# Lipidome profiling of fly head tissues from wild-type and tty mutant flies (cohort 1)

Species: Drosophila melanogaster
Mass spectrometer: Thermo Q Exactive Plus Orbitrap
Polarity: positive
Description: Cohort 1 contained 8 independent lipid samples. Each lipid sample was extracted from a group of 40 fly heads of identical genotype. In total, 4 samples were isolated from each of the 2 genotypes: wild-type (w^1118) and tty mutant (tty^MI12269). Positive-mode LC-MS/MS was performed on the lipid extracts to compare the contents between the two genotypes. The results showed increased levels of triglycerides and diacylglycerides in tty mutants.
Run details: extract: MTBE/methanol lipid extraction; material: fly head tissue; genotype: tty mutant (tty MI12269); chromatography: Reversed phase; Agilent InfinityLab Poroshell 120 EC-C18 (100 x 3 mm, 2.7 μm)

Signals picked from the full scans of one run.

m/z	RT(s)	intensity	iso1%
302.240	545	2.2e5	-
333.204	545	1.4e5	-
307.227	545	5.9e4	-
331.284	545	6.5e4	-
352.306	545	6.1e4	-
394.306	546	1.4e5	30
374.326	546	8.2e4	-
332.201	546	5.0e5	-
309.203	546	3.3e5	-
332.279	546	1.5e5	-
653.300	546	1.5e5	35
318.264	546	1.5e5	23
523.349	546	7.6e4	-
750.490	546	6.6e4	-
327.253	546	6.3e4	-
440.277	547	6.7e5	26
323.219	547	5.8e5	-
542.322	547	5.7e5	35
337.156	547	4.0e5	28
305.268	547	1.5e5	-
322.295	547	1.5e5	-
632.437	547	1.0e5	-
462.259	547	9.8e4	-
338.277	547	9.0e4	-
327.159	547	6.9e4	-
481.308	547	1.2e5	-
334.310	547	8.6e4	-
314.190	548	2.6e5	26
522.346	549	2.7e5	-
324.222	549	1.2e5	-
353.130	549	1.0e5	-
360.232	549	7.8e4	-
876.531	550	6.1e4	47
319.190	550	6.6e4	-
339.193	550	6.3e4	-
499.303	551	8.7e4	-
310.207	551	6.6e4	-
311.294	552	2.5e5	-
588.410	552	8.7e4	32
456.230	552	8.0e4	40
414.321	552	7.8e4	-
460.313	552	6.3e4	-
336.311	552	6.0e4	-
301.216	552	2.3e5	26
311.219	552	1.9e5	-
383.198	552	1.4e5	36
310.237	552	1.1e5	-
460.282	552	7.7e4	-
497.303	552	6.9e4	-
314.269	552	6.3e4	-
656.311	552	6.2e4	-
328.321	552	5.9e4	-
346.216	553	5.1e5	29
369.125	553	2.7e5	23
508.340	553	1.7e5	34
516.249	553	1.3e5	29
323.255	553	1.1e5	-
463.130	553	1.0e5	-
470.245	553	7.9e4	40
977.560	553	7.7e4	77
522.257	554	3.1e5	-
621.333	554	1.8e5	36
448.339	554	1.1e5	31
956.581	554	9.2e4	42
398.327	554	5.9e4	-
312.362	554	6.3e5	-
428.364	555	3.1e5	11
325.159	555	2.2e5	29
334.295	555	1.6e5	18
506.288	555	1.1e5	-
648.423	555	8.8e4	-
621.274	555	7.5e4	-
362.211	555	6.4e4	-
480.299	555	5.9e5	13
955.578	555	1.6e5	-
468.389	556	2.8e5	-
306.264	556	4.0e5	18
948.589	556	1.6e5	52
822.493	556	7.7e4	54
502.281	556	7.6e4	-
658.510	556	6.6e4	-
313.366	557	1.7e5	-
497.435	557	1.2e5	-
376.342	557	6.3e4	-
480.157	557	5.8e4	-
358.368	557	1.4e5	-
469.393	557	7.7e4	-
433.216	557	7.6e4	42
544.384	557	7.0e4	-
311.179	558	3.5e5	28
444.368	558	1.3e5	32
330.300	558	9.7e4	-
678.398	558	6.0e4	-
340.248	558	7.3e4	-
368.316	559	1.5e5	-
495.287	559	1.5e5	31
606.376	559	8.9e4	-
372.347	559	8.8e4	-
466.293	559	3.9e5	-
511.450	559	2.2e5	34
525.466	559	1.3e5	37
844.474	559	1.0e5	-
397.201	559	9.8e4	-
350.305	559	8.1e4	29
547.335	559	7.3e4	-
523.260	559	6.9e4	-
338.232	559	6.4e4	-
399.358	560	1.2e5	-
339.250	560	8.0e4	-
614.484	560	9.7e4	-
534.364	561	2.8e5	-
367.189	561	2.3e5	20
323.294	561	6.6e4	-
424.363	561	2.6e5	27
387.310	562	6.8e4	26
467.296	563	1.0e5	-
414.358	564	2.3e5	28
417.248	564	1.2e5	21
338.333	564	7.0e4	-
668.311	564	8.5e4	38
326.269	565	3.4e5	-
302.269	565	1.2e5	-
377.321	565	1.0e5	-
399.394	566	1.5e5	30
441.441	566	1.5e5	27
583.364	567	1.8e5	71
570.458	567	1.6e5	-
519.325	567	1.5e5	-
455.457	567	8.8e4	40
476.300	567	6.3e4	-
341.305	567	1.7e5	-
319.299	567	1.6e5	-
355.190	567	1.2e5	-
327.272	567	7.8e4	-
376.318	568	4.0e5	-
408.345	568	1.5e5	-
307.224	568	6.6e4	-
386.363	568	5.2e5	-
380.337	568	2.8e5	20
363.310	568	1.1e5	25
656.347	569	1.2e5	41
372.217	569	9.5e4	-
353.264	569	8.3e4	-
473.468	569	5.8e4	-
387.366	570	1.4e5	-
601.335	570	9.5e4	-
476.334	570	8.4e4	-
354.337	570	7.9e4	-
355.284	570	7.0e4	-
740.441	570	6.8e4	-
518.322	570	5.4e5	-
583.324	570	1.4e5	31
539.319	571	2.2e5	-
526.431	571	2.4e5	29
492.324	571	1.6e5	34
674.439	571	1.5e5	38
344.316	571	1.0e5	-
315.253	571	6.7e4	-
313.158	572	1.9e5	-
391.130	572	1.3e5	-
430.389	572	1.0e5	-
552.261	572	5.9e4	-
436.282	572	3.1e5	-
393.181	572	2.9e5	26
492.248	572	2.3e5	31
475.297	572	2.2e5	-
535.367	572	8.5e4	27
540.322	572	8.1e4	-
367.321	572	5.9e4	-
907.578	573	5.1e5	44
498.257	573	3.3e5	26
313.274	573	3.2e5	25
526.314	573	3.1e5	-
316.284	573	1.5e5	21
440.280	573	1.4e5	28
384.278	573	9.8e4	-
352.261	573	5.9e4	-
398.232	573	2.9e5	26
354.178	574	2.4e5	14
478.281	574	8.9e4	-
437.286	574	7.8e4	-
597.333	574	2.7e5	29
929.560	574	1.9e5	48
372.208	575	1.1e5	-
527.317	575	1.0e5	-
951.542	575	8.6e4	-
339.289	575	2.1e5	25
683.416	575	1.6e5	80
483.408	575	9.0e4	-
304.321	575	6.5e4	-
619.315	575	5.9e4	-
567.355	575	5.8e4	-
319.284	576	3.7e5	21
336.311	577	4.3e5	19
528.393	577	3.7e5	-
338.269	577	1.2e5	31
335.258	577	8.3e4	-
505.267	577	8.1e4	31
406.389	577	7.7e4	-
627.350	577	7.1e4	-
